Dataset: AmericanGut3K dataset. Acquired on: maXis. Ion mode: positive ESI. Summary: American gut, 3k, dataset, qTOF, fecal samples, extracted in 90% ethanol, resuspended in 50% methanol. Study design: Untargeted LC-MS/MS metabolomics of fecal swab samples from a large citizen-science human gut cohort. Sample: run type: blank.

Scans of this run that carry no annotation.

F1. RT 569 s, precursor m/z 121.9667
121.9645: 222
122.0712: 1000

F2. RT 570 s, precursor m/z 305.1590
80.9514: 73
91.0527: 97
107.0486: 76
134.0970: 73
147.0159: 76
162.9074: 88
192.1425: 85
195.8846: 106
203.0951: 85
212.2400: 100
262.1596: 120
303.1324: 91
303.3095: 85
305.1567: 1000

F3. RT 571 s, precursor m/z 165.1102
81.0417: 38
83.0592: 40
84.0427: 103
107.0632: 40
121.0831: 31
124.0861: 1000
125.0692: 91
134.0752: 32
148.0830: 77
149.0712: 40
149.0931: 34
165.1114: 610

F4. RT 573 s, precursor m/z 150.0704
109.0749: 526
110.0565: 1000
110.0818: 333
139.0128: 308
150.0672: 1000

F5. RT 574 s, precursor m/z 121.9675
95.0561: 189
121.9639: 1000

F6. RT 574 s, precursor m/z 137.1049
136.0157: 122
136.0887: 302
137.0815: 294
137.1067: 1000

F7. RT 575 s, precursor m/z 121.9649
83.0586: 450
121.9638: 1000

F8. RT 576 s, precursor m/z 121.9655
84.0438: 242
121.9639: 1000

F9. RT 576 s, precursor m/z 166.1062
80.9437: 21
83.0589: 45
84.0437: 32
85.0412: 25
119.0863: 21
121.0752: 24
123.0830: 38
124.0856: 1000
125.0708: 36
125.0930: 109
148.0861: 209
149.0854: 24
150.0684: 32
151.0104: 26

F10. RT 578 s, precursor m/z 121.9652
81.0682: 283
83.0566: 328
121.9668: 1000

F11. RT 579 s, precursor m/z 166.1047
84.0438: 70
96.0468: 24
124.0856: 1000
125.0676: 115
125.0870: 89
126.0815: 28
126.1506: 21
148.0908: 48
149.0836: 56

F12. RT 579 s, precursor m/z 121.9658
121.0720: 137
121.9661: 1000
122.0538: 192
122.0964: 303

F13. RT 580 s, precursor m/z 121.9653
121.1022: 244
121.9671: 1000
122.0740: 709
122.0973: 465

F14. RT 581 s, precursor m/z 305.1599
91.0563: 116
168.0254: 70
182.1336: 65
190.0197: 313
191.0187: 62
212.2347: 54
214.2448: 68
224.1145: 57
253.8784: 111
263.1190: 84
289.1129: 76
303.1036: 92
303.1458: 195
305.1567: 1000

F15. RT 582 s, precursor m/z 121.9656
83.0618: 253
121.9661: 1000

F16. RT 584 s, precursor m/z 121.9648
121.0750: 213
121.9499: 114
121.9682: 649
122.0622: 95
122.0938: 1000

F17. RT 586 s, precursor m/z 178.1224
80.0618: 38
118.0614: 24
119.0482: 79
120.0536: 34
120.0824: 23
147.0919: 26
151.0866: 38
159.0911: 30
178.1206: 1000

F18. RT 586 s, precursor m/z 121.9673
82.0618: 226
95.0618: 155
121.9655: 1000

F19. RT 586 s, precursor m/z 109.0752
82.0665: 60
98.9479: 41
109.0742: 1000

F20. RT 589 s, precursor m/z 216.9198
77.0057: 465
80.9494: 953
82.9440: 1000
133.0016: 906
148.9783: 581
158.9628: 511
162.0987: 767
174.0835: 744
174.1077: 442
176.0836: 535
177.1110: 721
199.0579: 535
215.0945: 581

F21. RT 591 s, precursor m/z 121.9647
95.0608: 54
121.9651: 1000

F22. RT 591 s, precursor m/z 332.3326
91.0532: 155
124.0875: 152
147.0209: 111
150.0952: 63
162.9090: 108
165.1126: 114
190.0847: 108
208.1202: 51
220.0992: 114
240.2684: 98
249.0940: 98
284.8127: 111
332.3329: 1000

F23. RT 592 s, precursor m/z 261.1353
90.9748: 132
136.0854: 46
138.0945: 33
146.0546: 42
158.9693: 44
164.0688: 40
259.1069: 40
259.1398: 31
261.1314: 1000

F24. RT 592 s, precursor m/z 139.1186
82.0634: 1000
83.0575: 697
96.0549: 758
97.0396: 909
97.0751: 879
121.0720: 485

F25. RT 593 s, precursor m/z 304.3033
90.9742: 190
91.0525: 97
138.9106: 83
150.9895: 83
151.0172: 125
155.9633: 118
168.0363: 298
170.0342: 249
177.0641: 69
190.0163: 180
212.2378: 208
246.1536: 80
302.3060: 97
304.3016: 1000

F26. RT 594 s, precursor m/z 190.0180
87.9770: 438
104.0078: 1000
107.0593: 276
130.0148: 102
131.0680: 75
147.0509: 220
148.0102: 124
148.0488: 84
149.0889: 71
150.1050: 75
151.0969: 71
163.1008: 93
173.0870: 165
190.0178: 121

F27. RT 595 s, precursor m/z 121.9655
82.0661: 120
84.8638: 60
121.9648: 1000

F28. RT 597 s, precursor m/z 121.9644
107.0592: 138
121.9650: 1000

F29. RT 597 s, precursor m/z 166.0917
83.0604: 48
84.0475: 31
85.0425: 23
107.0609: 72
124.0858: 1000
125.0888: 59
133.0856: 22
148.0861: 122

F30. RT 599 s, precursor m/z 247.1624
123.8685: 34
124.0867: 1000
135.0899: 33
148.0869: 120
149.0891: 36
165.1066: 36
166.1070: 31
189.0137: 42
189.1119: 61
190.1613: 43
205.1436: 86
231.0899: 48
245.2610: 31
247.1630: 203
